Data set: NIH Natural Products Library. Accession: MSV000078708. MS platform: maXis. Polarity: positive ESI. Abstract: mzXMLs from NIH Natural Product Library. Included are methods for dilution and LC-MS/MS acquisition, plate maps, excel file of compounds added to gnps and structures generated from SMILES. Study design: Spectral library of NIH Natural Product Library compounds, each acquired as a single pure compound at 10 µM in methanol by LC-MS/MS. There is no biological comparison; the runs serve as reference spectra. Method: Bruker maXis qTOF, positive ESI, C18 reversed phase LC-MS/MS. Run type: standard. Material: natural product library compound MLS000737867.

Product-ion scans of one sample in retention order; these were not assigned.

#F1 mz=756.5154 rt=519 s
95.0031, 113; 95.0672, 199; 98.0614, 111; 247.1202, 96; 258.1439, 113; 355.0785, 103; 360.1425, 98; 424.2737, 126; 424.7807, 118; 441.2010, 118; 447.9194, 96; 463.3747, 105; 474.1994, 101; 495.2665, 116; 584.3858, 124; 584.4157, 160; 632.4500, 163; 685.4360, 999; 685.4992, 152; 686.4355, 533; 687.4360, 319; 691.9169, 107; 695.3433, 101; 696.3607, 261; 711.3917, 428; 712.3769, 479; 713.3809, 293; 754.4875, 126

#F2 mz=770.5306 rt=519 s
96.9961, 94; 100.0482, 113; 108.0810, 999; 109.0770, 254; 135.1246, 98; 158.9570, 92; 226.9510, 219; 294.9404, 104; 312.1076, 98; 315.2105, 111; 345.2317, 94; 371.1813, 106; 402.2516, 104; 406.2016, 92; 422.2740, 115; 439.2122, 173; 439.2758, 119; 440.1898, 106; 441.2637, 94; 495.2577, 136; 529.3456, 92; 551.3164, 123; 607.4017, 90; 634.4487, 94; 653.2805, 96; 685.4379, 229; 686.4454, 136; 767.4773, 98

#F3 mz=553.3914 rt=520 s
101.0581, 228; 142.9354, 262; 149.8155, 138; 156.9436, 247; 218.0790, 195; 263.0826, 243; 264.1910, 138; 272.2682, 195; 298.3486, 438; 299.3506, 176; 301.1265, 224; 311.2865, 157; 333.4012, 181; 346.7866, 228; 370.2003, 162; 371.1660, 147; 385.3053, 176; 393.2216, 200; 403.1823, 195; 421.8406, 157; 495.3109, 176; 550.6243, 628; 550.6913, 233; 551.2978, 190; 551.3630, 400; 551.5396, 205; 551.6307, 162; 553.3914, 999

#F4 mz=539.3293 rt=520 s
134.9973, 106; 148.0738, 101; 197.9719, 130; 226.1197, 84; 231.1485, 86; 252.8786, 93; 261.7476, 79; 268.0349, 79; 268.8502, 101; 282.2838, 106; 284.2459, 89; 327.9720, 79; 347.1607, 103; 371.1599, 98; 409.7545, 86; 416.1286, 121; 440.8119, 93; 441.2075, 192; 442.2138, 298; 459.2364, 96; 497.2780, 999; 497.3679, 93; 497.5809, 84; 498.2725, 359; 499.2945, 153; 500.2973, 89; 537.2487, 89; 537.3516, 145

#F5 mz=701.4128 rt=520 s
158.9609, 441; 191.0725, 402; 201.1335, 470; 202.1224, 490; 204.1336, 392; 211.1108, 568; 226.9546, 999; 229.9698, 412; 237.2094, 343; 246.1433, 363; 253.8767, 412; 254.8766, 382; 256.1408, 607; 274.1483, 431; 311.2917, 686; 320.1503, 999; 346.1380, 480; 350.2045, 402; 528.3378, 372; 529.3481, 431; 535.3239, 460; 550.4739, 353; 588.3414, 617; 665.4335, 431; 667.7658, 363; 698.6443, 363; 699.3599, 372; 701.4114, 656

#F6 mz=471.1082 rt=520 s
111.9321, 284; 114.0349, 441; 116.0531, 862; 116.9451, 343; 117.0557, 568; 129.9918, 431; 168.9639, 382; 172.1134, 920; 173.1182, 881; 201.2151, 392; 202.2101, 460; 202.9410, 353; 218.0583, 392; 252.8724, 186; 267.1396, 362; 289.0274, 284; 310.2115, 304; 332.0250, 215; 341.0652, 235; 378.3629, 411; 406.7385, 225; 407.6502, 176; 460.1923, 264; 469.3120, 294; 469.3549, 401; 469.3709, 176; 469.3891, 431; 471.1022, 999

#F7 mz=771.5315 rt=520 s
108.0805, 999; 109.0784, 205; 110.0744, 59; 111.0326, 76; 129.9782, 76; 213.0121, 64; 226.9505, 244; 227.2045, 59; 265.9557, 57; 299.2950, 57; 362.9278, 80; 409.2672, 78; 419.3055, 60; 433.2726, 59; 464.1501, 59; 495.2628, 57; 551.3533, 60; 607.4093, 79; 609.6003, 57; 654.9393, 67; 663.4211, 56; 685.4432, 133; 686.4335, 72; 767.5208, 56; 769.4849, 56; 769.5690, 76; 769.5848, 64; 769.6043, 82

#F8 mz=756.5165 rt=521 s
95.0669, 234; 153.1000, 129; 158.9684, 286; 163.1270, 135; 226.9529, 223; 229.1526, 127; 246.1479, 146; 283.9440, 143; 293.9750, 160; 354.2498, 127; 412.2643, 135; 424.2596, 129; 496.2899, 129; 515.3740, 195; 536.3329, 129; 536.7570, 127; 555.9088, 143; 685.4318, 999; 685.4980, 215; 686.4338, 680; 687.4462, 162; 695.3691, 234; 696.3366, 149; 697.3576, 146; 711.3871, 589; 712.3865, 762; 713.3806, 586; 714.4006, 162

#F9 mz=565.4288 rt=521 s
107.9649, 101; 158.9631, 103; 172.1350, 74; 175.1221, 88; 181.0930, 76; 226.9512, 238; 245.9169, 79; 282.2867, 97; 311.2780, 110; 313.2053, 85; 352.1963, 101; 377.1792, 76; 378.2971, 92; 394.3390, 97; 400.9431, 99; 407.3408, 74; 432.2458, 76; 445.1096, 81; 481.2637, 85; 482.2691, 74; 487.2420, 103; 488.3146, 103; 548.6497, 92; 562.3821, 97; 562.4206, 81; 562.4837, 81; 563.3148, 85; 563.3761, 999

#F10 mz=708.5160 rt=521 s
118.9041, 224; 121.0602, 200; 265.9601, 179; 363.1928, 208; 383.1405, 383; 384.1447, 310; 388.2171, 192; 439.2004, 412; 440.2054, 318; 495.2660, 999; 496.2662, 196; 551.3220, 387; 552.3254, 265; 607.3896, 616; 608.3910, 285; 608.3988, 204; 608.4191, 236; 663.4578, 188; 663.5038, 212; 664.4567, 184; 669.4697, 249; 687.4265, 208; 687.4877, 322; 688.4943, 196; 688.5646, 188; 705.4623, 228; 705.5073, 428; 706.4906, 249

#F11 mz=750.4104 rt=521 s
269.0957, 27; 317.0573, 32; 333.0733, 26; 385.2345, 34; 387.2093, 66; 471.1542, 36; 487.1883, 35; 488.2000, 27; 521.2271, 36; 522.2292, 31; 571.2403, 29; 631.4231, 40; 653.3218, 65; 654.3332, 42; 655.3272, 50; 685.4384, 229; 686.4387, 79; 693.3477, 230; 694.3557, 121; 695.3504, 110; 696.3560, 114; 697.3468, 29; 697.3834, 35; 709.3823, 999; 710.3870, 552; 711.3797, 584; 712.3826, 250; 713.3800, 74

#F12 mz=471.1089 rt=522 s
116.0514, 506; 128.1380, 144; 128.9526, 179; 129.9893, 222; 130.9879, 170; 131.0836, 222; 157.1035, 166; 158.9650, 192; 166.8830, 148; 172.1157, 999; 173.1227, 310; 174.1152, 323; 204.0858, 222; 205.0993, 122; 210.0600, 135; 211.0101, 227; 269.0369, 153; 276.8064, 170; 333.2710, 74; 399.2800, 170; 405.4882, 179; 429.2851, 249; 453.7096, 166; 468.5526, 140; 469.3197, 126; 469.3758, 284; 469.4103, 92

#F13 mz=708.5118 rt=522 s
116.0547, 248; 129.9884, 276; 194.1002, 254; 214.9604, 248; 245.0444, 265; 255.1570, 292; 363.1779, 248; 371.2549, 243; 384.1298, 260; 436.7607, 326; 439.1992, 988; 495.1213, 281; 495.2649, 939; 496.2696, 822; 498.2351, 243; 551.3227, 613; 607.3920, 999; 607.4859, 309; 608.4009, 348; 632.4261, 292; 647.0548, 292; 663.4835, 260; 664.4768, 397; 687.4650, 486; 687.4986, 386; 688.4828, 337; 705.4066, 254; 705.5140, 370

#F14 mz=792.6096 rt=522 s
98.0695, 93; 128.1065, 69; 128.1358, 98; 129.9921, 85; 130.1587, 999; 131.1640, 123; 132.0996, 72; 132.9887, 77; 134.0743, 85; 134.0996, 164; 197.9764, 84; 242.9769, 72; 244.9447, 79; 295.9447, 75; 383.1365, 105; 393.1671, 71; 439.2141, 72; 466.3279, 74; 466.8266, 74; 495.2878, 90; 496.2782, 80; 497.2804, 71; 554.3862, 71; 566.3174, 84; 660.4843, 74; 685.4350, 295; 789.5703, 125; 790.5481, 97

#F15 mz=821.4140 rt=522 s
123.9618, 83; 156.1395, 92; 157.0785, 158; 158.0504, 76; 158.0976, 118; 158.1574, 147; 159.1053, 91; 160.0736, 87; 160.1101, 76; 160.1376, 89; 160.1819, 76; 161.1074, 582; 162.1121, 87; 162.1282, 245; 163.1249, 91; 179.1275, 96; 337.8502, 82; 360.3303, 80; 381.1798, 80; 389.2070, 102; 432.9009, 87; 546.1459, 83; 685.4377, 999; 685.6970, 78; 686.4395, 471; 687.4409, 118; 818.5728, 78; 819.6074, 80

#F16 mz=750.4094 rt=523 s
331.1526, 43; 333.0656, 35; 387.2103, 47; 441.2878, 24; 487.1790, 41; 489.1877, 22; 495.2689, 21; 507.1938, 27; 521.2197, 25; 523.2087, 31; 631.4277, 35; 653.3143, 92; 654.3181, 22; 677.3190, 36; 685.4374, 180; 686.4391, 86; 687.4250, 22; 693.3519, 287; 694.3502, 176; 695.3470, 162; 696.3585, 69; 709.2701, 23; 709.3810, 999; 709.5361, 28; 710.3856, 391; 711.3826, 528; 712.3834, 244; 713.3793, 32

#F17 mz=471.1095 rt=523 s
109.0805, 264; 116.0548, 341; 128.1423, 223; 132.9885, 235; 172.1147, 999; 172.1848, 94; 173.1170, 640; 184.8082, 176; 184.8894, 229; 197.9761, 300; 206.7583, 212; 269.8402, 76; 269.8794, 123; 282.0058, 212; 286.0409, 194; 315.6726, 235; 341.2200, 200; 347.1352, 288; 347.2686, 76; 469.3834, 188; 471.1144, 329

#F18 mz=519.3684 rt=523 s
184.8867, 125; 213.0036, 172; 252.8759, 118; 293.6922, 110; 298.3561, 196; 299.0613, 176; 306.0787, 137; 313.1706, 168; 316.0016, 82; 345.1134, 51; 407.2422, 294; 408.2433, 153; 431.7994, 188; 435.2680, 63; 447.3047, 208; 453.2173, 188; 456.1074, 168; 489.1731, 145; 503.7762, 149; 514.1573, 141; 514.2927, 86; 516.3596, 180; 517.3257, 176; 517.3378, 121; 517.3766, 219; 517.4272, 165; 517.8284, 129; 519.3648, 999

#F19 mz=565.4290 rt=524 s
107.9692, 177; 129.9919, 126; 158.9646, 438; 171.0532, 116; 209.9443, 116; 226.9485, 448; 245.0845, 129; 252.8695, 142; 268.7917, 119; 279.1886, 132; 281.2868, 106; 282.2833, 148; 299.3057, 164; 301.9145, 100; 304.9759, 122; 319.3325, 93; 330.8984, 103; 387.1007, 97; 391.3532, 93; 397.2339, 103; 404.3862, 106; 495.2977, 129; 548.5337, 116; 562.4190, 100; 562.8762, 174; 563.3831, 999; 563.5422, 97; 565.4299, 602

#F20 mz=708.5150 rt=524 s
151.9645, 266; 158.9648, 519; 191.1084, 285; 216.9167, 291; 233.0863, 272; 276.7000, 322; 310.0471, 322; 312.1534, 354; 319.0019, 285; 329.2495, 291; 383.1430, 557; 439.2002, 689; 441.2136, 443; 447.9027, 272; 447.9616, 329; 471.7021, 266; 495.2635, 999; 496.2577, 461; 527.2551, 285; 551.3336, 594; 552.3271, 563; 604.3837, 278; 607.3970, 531; 608.3981, 455; 642.3843, 285; 663.4686, 506; 687.5004, 303; 705.4967, 500

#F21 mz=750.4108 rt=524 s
147.1161, 18; 226.9492, 18; 269.0971, 25; 331.1411, 18; 387.2055, 26; 441.2859, 25; 449.1461, 19; 471.1458, 22; 487.1848, 56; 489.1735, 29; 521.2289, 19; 523.2210, 22; 631.4169, 32; 637.2957, 20; 653.3190, 35; 655.3195, 40; 678.3198, 20; 685.4340, 154; 686.4429, 41; 693.3486, 188; 694.3531, 108; 695.3528, 123; 696.3490, 38; 709.3784, 999; 710.3843, 496; 711.3788, 510; 712.3823, 196; 713.3832, 37

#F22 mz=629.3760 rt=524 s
158.9594, 131; 175.9657, 143; 181.0526, 116; 184.8781, 97; 282.8782, 82; 297.2701, 110; 357.1567, 88; 371.2573, 155; 375.1522, 131; 403.3094, 88; 405.0019, 146; 433.2265, 137; 435.4124, 85; 479.4834, 91; 497.2652, 113; 541.1830, 82; 545.2047, 201; 563.3876, 94; 565.4321, 107; 568.4274, 119; 586.3948, 155; 607.4983, 94; 626.4169, 119; 626.5314, 189; 627.5980, 210; 629.3755, 999

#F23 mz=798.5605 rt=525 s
96.8783, 89; 107.9751, 130; 122.0849, 132; 130.1583, 111; 132.9879, 111; 133.9125, 104; 134.0959, 100; 136.0705, 96; 136.1112, 999; 137.1119, 159; 138.1093, 100; 139.0533, 113; 141.1003, 132; 202.9975, 111; 315.0993, 104; 320.8643, 117; 423.2021, 109; 459.2359, 91; 495.2420, 130; 496.2736, 137; 498.9043, 104; 551.3282, 91; 607.4934, 102; 642.9127, 119; 668.4184, 102; 776.8334, 128; 796.5293, 148; 796.5624, 176

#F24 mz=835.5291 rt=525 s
125.0651, 78; 146.0510, 80; 158.9645, 139; 171.1487, 75; 172.1124, 266; 173.0775, 999; 173.1100, 96; 174.0782, 75; 175.1231, 587; 176.1250, 135; 176.1439, 127; 177.0949, 104; 178.1583, 73; 181.0901, 73; 185.8699, 75; 226.9513, 108; 301.0568, 78; 362.9309, 153; 430.9049, 129; 467.2893, 90; 500.8667, 86; 520.3575, 78; 565.1248, 72; 685.4349, 253; 686.4395, 125; 701.3870, 72; 803.5359, 75; 833.5815, 109

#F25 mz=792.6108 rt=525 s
117.0750, 185; 130.0643, 144; 130.1584, 999; 132.1586, 144; 133.0778, 109; 134.0975, 199; 161.0995, 107; 255.9451, 109; 272.9775, 121; 281.9550, 132; 369.1970, 104; 435.1633, 104; 461.2641, 111; 481.3767, 116; 495.2649, 148; 573.3492, 137; 589.3771, 109; 607.3806, 114; 607.4131, 121; 681.4483, 109; 685.4320, 202; 687.4241, 114; 709.3901, 206; 710.3889, 123; 712.3852, 183; 753.7534, 153; 789.5526, 144; 790.5622, 204

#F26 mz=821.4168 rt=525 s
155.0570, 149; 155.1590, 146; 158.0993, 372; 158.1555, 475; 160.1114, 295; 161.1077, 833; 162.1278, 252; 163.1156, 135; 164.1431, 157; 193.0472, 143; 226.9471, 240; 276.1203, 126; 293.0302, 137; 424.2878, 126; 435.1757, 143; 455.1250, 140; 489.2337, 137; 493.3363, 143; 495.1416, 206; 535.3372, 129; 570.3318, 126; 603.3162, 123; 685.4294, 707; 686.4364, 999; 687.4488, 229; 688.4468, 129; 737.4822, 126; 768.0217, 157

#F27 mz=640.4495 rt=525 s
95.0864, 187; 147.0075, 293; 158.9594, 163; 215.0968, 187; 265.9682, 317; 270.9655, 178; 283.2600, 322; 283.3236, 197; 284.2624, 197; 310.3128, 159; 311.2902, 187; 347.8133, 183; 366.8336, 235; 371.1520, 183; 400.3650, 159; 439.1373, 207; 482.8144, 178; 515.8409, 168; 595.4469, 163; 599.8990, 250; 604.3677, 187; 606.3902, 192; 614.1240, 226; 621.7481, 187; 637.4840, 216; 638.4760, 211; 638.5178, 375; 640.4427, 999

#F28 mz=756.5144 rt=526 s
95.0676, 50; 152.1313, 66; 271.9899, 61; 305.2189, 54; 387.2039, 97; 434.1305, 54; 472.2550, 75; 489.1858, 98; 495.2722, 57; 523.2335, 72; 551.3312, 74; 647.4527, 65; 656.3207, 95; 685.4384, 490; 686.4390, 173; 687.4427, 191; 695.3460, 84; 696.3572, 376; 697.3482, 82; 711.3832, 587; 712.3820, 999; 712.8671, 61; 713.3782, 552; 714.3944, 90; 714.4941, 53; 715.3978, 52; 752.5579, 56; 756.5256, 159

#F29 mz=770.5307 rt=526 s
107.9608, 112; 108.0580, 123; 108.0798, 999; 108.1283, 107; 109.0756, 444; 133.0962, 105; 158.9588, 193; 158.9633, 121; 177.8879, 105; 226.9521, 516; 238.0868, 107; 243.9442, 279; 294.9414, 98; 329.2708, 100; 360.9492, 132; 362.9281, 118; 397.2572, 116; 416.9938, 118; 444.3164, 118; 495.2682, 130; 526.1947, 107; 663.4679, 123; 685.4378, 249; 686.4041, 102; 686.4471, 112; 705.4893, 116; 709.4225, 102; 768.4730, 105

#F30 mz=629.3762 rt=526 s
131.0810, 230; 146.9980, 301; 181.0394, 199; 194.9213, 192; 210.1893, 352; 223.0297, 211; 226.9555, 243; 236.9917, 218; 252.8851, 205; 255.2235, 250; 255.9390, 205; 269.2517, 218; 303.1431, 199; 315.8774, 282; 337.1911, 186; 340.3708, 224; 371.1541, 307; 372.1632, 263; 423.2639, 243; 448.7534, 173; 468.3617, 243; 533.3364, 263; 560.3521, 250; 563.3617, 230; 583.3918, 282; 611.2968, 224; 627.4391, 224; 629.3779, 999

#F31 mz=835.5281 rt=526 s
112.9874, 75; 123.8861, 90; 145.0882, 75; 158.9696, 68; 172.1132, 139; 173.0135, 64; 173.0782, 999; 174.0810, 84; 174.1241, 120; 174.1515, 67; 175.0852, 94; 175.1216, 195; 176.1220, 75; 217.9202, 68; 226.9526, 253; 237.9917, 68; 259.9153, 65; 294.9391, 125; 328.1558, 64; 354.8344, 68; 362.9246, 65; 430.9205, 78; 522.8308, 65; 565.4167, 77; 685.4230, 77; 686.4525, 85; 765.5291, 100; 791.5423, 88

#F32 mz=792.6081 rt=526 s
107.9939, 122; 126.1247, 162; 128.0823, 203; 130.0939, 119; 130.1302, 149; 130.1594, 999; 131.1594, 320; 134.0960, 152; 136.1096, 146; 217.0807, 116; 235.1050, 116; 307.1622, 146; 336.9316, 122; 357.1364, 122; 379.1066, 133; 397.3842, 168; 411.2950, 127; 506.2813, 192; 617.4018, 119; 674.4841, 116; 685.4349, 279; 686.4089, 122; 709.3863, 165; 711.3483, 179; 719.4716, 135; 729.5244, 157; 789.5363, 306; 790.5543, 292

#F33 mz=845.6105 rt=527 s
105.0013, 271; 129.9949, 299; 158.0900, 353; 161.0921, 261; 178.1626, 282; 182.0101, 467; 183.1477, 282; 185.1129, 391; 186.1154, 521; 219.0704, 266; 226.9532, 282; 235.1008, 277; 236.9868, 315; 279.0854, 505; 319.0868, 271; 339.1602, 277; 511.2589, 304; 538.3952, 299; 565.4141, 261; 673.4500, 364; 693.3777, 348; 733.5056, 304; 785.5959, 282; 786.6057, 261; 843.5602, 282; 843.6104, 429; 844.1041, 282; 845.6003, 999

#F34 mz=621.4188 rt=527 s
112.9620, 142; 142.0999, 122; 167.8559, 136; 181.1653, 136; 184.8918, 136; 193.0806, 110; 221.9135, 122; 226.9585, 136; 233.0770, 142; 293.2008, 113; 301.0675, 122; 309.3147, 127; 311.3202, 133; 315.1421, 110; 327.0859, 127; 393.2410, 119; 411.1416, 125; 421.0394, 119; 422.8300, 110; 429.2839, 125; 455.2911, 113; 493.1026, 122; 567.3276, 116; 611.3608, 130; 619.4227, 175; 619.4749, 199; 619.6364, 113; 621.4171, 999

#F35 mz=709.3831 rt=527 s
129.9870, 317; 134.9970, 155; 142.0592, 178; 216.9424, 178; 243.9571, 171; 252.8656, 158; 281.9915, 165; 328.0867, 175; 330.8503, 168; 351.7699, 191; 371.1584, 259; 377.6617, 175; 383.1338, 230; 437.6905, 171; 439.1944, 569; 488.1816, 162; 495.2629, 999; 496.2793, 659; 551.3337, 265; 600.4885, 165; 607.3923, 559; 661.4278, 200; 687.4575, 310; 706.9794, 175; 707.4530, 271; 707.4793, 288; 707.4946, 349; 709.3936, 327

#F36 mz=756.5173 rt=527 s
95.0669, 42; 191.1381, 43; 226.9550, 49; 253.0874, 47; 265.9563, 50; 271.0959, 56; 274.1459, 41; 319.9756, 47; 336.0667, 41; 362.9215, 43; 387.2090, 54; 523.2030, 58; 523.2411, 47; 535.3199, 53; 572.2817, 41; 631.4207, 52; 656.3090, 45; 685.4374, 217; 686.4456, 107; 695.3534, 132; 696.3538, 224; 696.5153, 43; 697.3493, 59; 711.3819, 384; 712.3820, 999; 713.3849, 392; 714.3901, 123; 714.4360, 51

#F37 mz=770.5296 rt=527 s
95.9441, 102; 108.0805, 999; 109.0448, 83; 109.0743, 153; 109.8861, 83; 110.0829, 70; 147.1135, 76; 185.1676, 80; 226.9519, 192; 243.9509, 85; 251.1089, 93; 265.9628, 75; 271.9883, 90; 279.1611, 78; 298.9640, 75; 315.2651, 71; 362.9524, 75; 369.7743, 73; 383.1390, 85; 495.2645, 159; 531.3286, 88; 552.3211, 75; 685.4352, 107; 686.4327, 125; 687.4304, 142; 711.6865, 73; 717.4644, 107; 766.9403, 73

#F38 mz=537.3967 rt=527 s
118.8778, 210; 123.0985, 286; 129.9858, 205; 160.9630, 216; 162.9970, 263; 169.0490, 269; 252.8783, 251; 253.0049, 298; 260.7851, 222; 281.2914, 421; 282.1620, 234; 282.2690, 199; 283.2908, 240; 314.8165, 199; 321.2621, 216; 336.7995, 251; 344.9977, 193; 354.2454, 228; 355.1525, 251; 370.1954, 251; 387.2169, 234; 415.2796, 234; 461.8708, 263; 465.3849, 251; 491.3574, 199; 498.3261, 199; 529.9395, 193; 537.3961, 999

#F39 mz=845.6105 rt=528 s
95.0805, 130; 147.0846, 109; 182.0964, 201; 182.1897, 166; 184.1687, 160; 185.1069, 113; 186.1348, 177; 192.0693, 122; 207.1002, 179; 208.1058, 109; 217.0744, 113; 217.8610, 102; 233.0795, 207; 236.0974, 115; 243.0564, 107; 243.9384, 111; 261.0799, 166; 279.0864, 147; 379.9278, 105; 449.2346, 105; 561.3280, 154; 673.4731, 147; 785.6033, 154; 786.6432, 105; 842.0625, 107; 843.5680, 173; 844.0952, 224; 845.6047, 999

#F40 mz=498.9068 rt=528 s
129.9895, 676; 139.0930, 615; 158.9649, 999; 184.8888, 553; 226.9503, 661; 248.8998, 369; 260.1523, 615; 284.0139, 661; 342.2602, 369; 348.8835, 446; 367.2412, 860; 371.1611, 569; 391.1945, 476; 403.4689, 77; 408.2162, 446; 451.0913, 307; 481.3413, 384; 482.4292, 323; 493.3933, 538; 496.3021, 599; 496.8255, 860; 497.3224, 584; 497.3624, 461

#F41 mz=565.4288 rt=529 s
128.9503, 222; 135.9868, 99; 158.9633, 299; 177.1246, 166; 219.0827, 163; 226.9540, 123; 227.9435, 107; 275.2025, 125; 282.2869, 88; 309.9843, 93; 320.2083, 110; 341.1027, 104; 343.1053, 93; 367.0825, 131; 371.2699, 128; 417.3727, 125; 428.3410, 104; 500.3873, 93; 532.8734, 112; 536.2648, 85; 547.2810, 128; 562.3477, 104; 562.3925, 104; 562.4848, 93; 562.5522, 131; 563.3779, 820; 563.5663, 110; 565.4324, 999

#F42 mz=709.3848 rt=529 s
117.0215, 248; 122.9533, 278; 129.9807, 230; 158.9649, 296; 218.0763, 230; 226.9511, 573; 231.0672, 278; 233.1078, 266; 247.1736, 254; 281.0343, 236; 373.1207, 325; 385.1378, 284; 392.8433, 272; 414.1545, 396; 439.2042, 727; 440.2087, 254; 456.3373, 236; 472.3727, 384; 495.2643, 999; 496.2748, 307; 497.2579, 307; 548.3431, 307; 551.3395, 390; 681.7154, 313; 694.3500, 526; 707.3524, 390; 707.5056, 343; 709.3751, 662

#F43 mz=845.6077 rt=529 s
132.9863, 139; 158.9723, 147; 159.1230, 130; 185.1034, 286; 186.1276, 167; 189.1382, 201; 225.0590, 156; 233.0880, 215; 251.0937, 125; 279.0858, 405; 397.1271, 159; 449.2129, 232; 491.2226, 144; 492.3216, 150; 505.2385, 144; 546.3734, 127; 547.3974, 147; 561.3530, 144; 645.4404, 130; 658.1739, 136; 673.4637, 201; 685.4642, 153; 733.4741, 153; 779.4674, 130; 842.6329, 167; 843.5932, 348; 844.0829, 136; 845.5988, 999

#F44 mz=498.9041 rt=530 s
118.0594, 882; 135.1132, 313; 139.0607, 666; 139.0818, 666; 140.1354, 647; 142.1215, 783; 158.9650, 960; 174.0101, 216; 226.9560, 823; 227.2649, 725; 231.1005, 803; 233.0987, 999; 250.1458, 901; 253.1325, 744; 325.2067, 529; 363.1653, 920; 371.1549, 509; 371.2393, 744; 411.2797, 294; 437.3263, 803; 481.4000, 490; 491.2888, 529; 496.3839, 392; 497.3245, 392; 497.3955, 647

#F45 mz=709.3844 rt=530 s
129.9887, 406; 158.9688, 485; 201.0295, 504; 213.0884, 435; 226.9526, 999; 318.0222, 455; 327.0909, 425; 393.3687, 504; 409.7842, 504; 410.3242, 475; 439.2039, 752; 440.1158, 485; 449.1219, 435; 471.1501, 514; 492.1855, 544; 495.2703, 673; 505.3556, 435; 509.2826, 435; 552.3126, 415; 607.3990, 495; 651.8281, 564; 666.4984, 425; 693.3199, 682; 693.3541, 554; 696.3497, 455; 706.4904, 959; 707.0045, 415; 709.3744, 544

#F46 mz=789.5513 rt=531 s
107.0717, 138; 122.0954, 472; 123.1004, 252; 124.0860, 231; 129.9832, 190; 130.1571, 404; 131.1612, 141; 189.0949, 164; 207.0991, 261; 215.0772, 158; 226.9487, 243; 226.9773, 158; 279.0890, 146; 280.0805, 220; 294.9460, 185; 297.0896, 173; 405.0999, 155; 439.1956, 208; 449.2358, 141; 569.3699, 161; 617.3922, 211; 619.2770, 141; 689.2670, 149; 709.3812, 170; 786.0727, 141; 786.5479, 155; 787.5921, 202; 789.5562, 999

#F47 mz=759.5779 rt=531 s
101.0724, 140; 131.1704, 152; 158.9601, 217; 226.9563, 244; 258.0905, 134; 270.9798, 158; 285.2511, 134; 311.0720, 128; 405.2161, 152; 424.2119, 161; 431.2423, 140; 439.2102, 134; 535.3192, 339; 535.3521, 131; 585.3858, 128; 645.4261, 131; 647.4568, 274; 691.5471, 149; 696.5073, 178; 699.0518, 131; 700.5208, 152; 702.4343, 152; 712.3437, 131; 712.4568, 131; 715.3660, 164; 741.7888, 146; 757.4624, 190; 759.5799, 999

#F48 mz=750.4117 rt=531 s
251.0866, 19; 315.0584, 16; 333.0685, 22; 387.2090, 43; 441.2910, 14; 447.1538, 16; 449.1516, 12; 473.1524, 12; 487.1794, 26; 489.1816, 12; 505.1981, 12; 521.2220, 24; 523.2198, 13; 631.4277, 37; 632.4291, 15; 637.2900, 15; 653.3187, 45; 654.3174, 20; 655.3201, 18; 693.3484, 264; 694.3518, 108; 695.3511, 137; 696.3507, 33; 709.3806, 999; 710.3840, 379; 711.3790, 447; 712.3815, 193; 713.3853, 23

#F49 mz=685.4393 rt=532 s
107.9193, 14; 107.9689, 14; 129.9894, 18; 150.9795, 16; 167.0650, 15; 216.9368, 14; 247.2702, 15; 265.9857, 14; 268.9962, 17; 271.0098, 15; 277.8759, 20; 295.0130, 19; 378.4245, 15; 381.1327, 16; 401.9795, 16; 419.3295, 15; 449.8203, 16; 459.2316, 15; 541.1922, 17; 573.4398, 15; 598.3986, 15; 600.9427, 16; 641.7374, 18; 650.9565, 18; 683.0638, 15; 683.3896, 23; 683.4330, 23; 685.4340, 999

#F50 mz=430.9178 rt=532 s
120.0788, 445; 158.9243, 261; 158.9655, 532; 159.0046, 467; 172.1295, 413; 180.1913, 510; 184.8944, 358; 226.9564, 597; 227.1172, 304; 231.0816, 434; 284.0309, 380; 290.1007, 510; 306.9736, 54; 311.2995, 640; 312.2993, 456; 340.0878, 478; 389.0132, 119; 400.1977, 402; 403.4133, 206; 428.3479, 206; 429.3283, 999

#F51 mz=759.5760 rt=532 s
129.9916, 134; 134.9942, 155; 137.0911, 118; 145.9668, 113; 158.9820, 115; 184.8862, 129; 215.9646, 115; 226.9493, 357; 233.1740, 115; 265.9555, 176; 291.8865, 147; 355.0891, 113; 405.1984, 246; 424.2181, 126; 503.3106, 123; 535.3197, 186; 537.3330, 134; 551.0712, 115; 625.9138, 163; 647.4416, 184; 648.4493, 170; 654.8215, 121; 713.3820, 115; 729.7628, 121; 756.5269, 131; 757.0308, 118; 758.0653, 168; 759.5712, 999
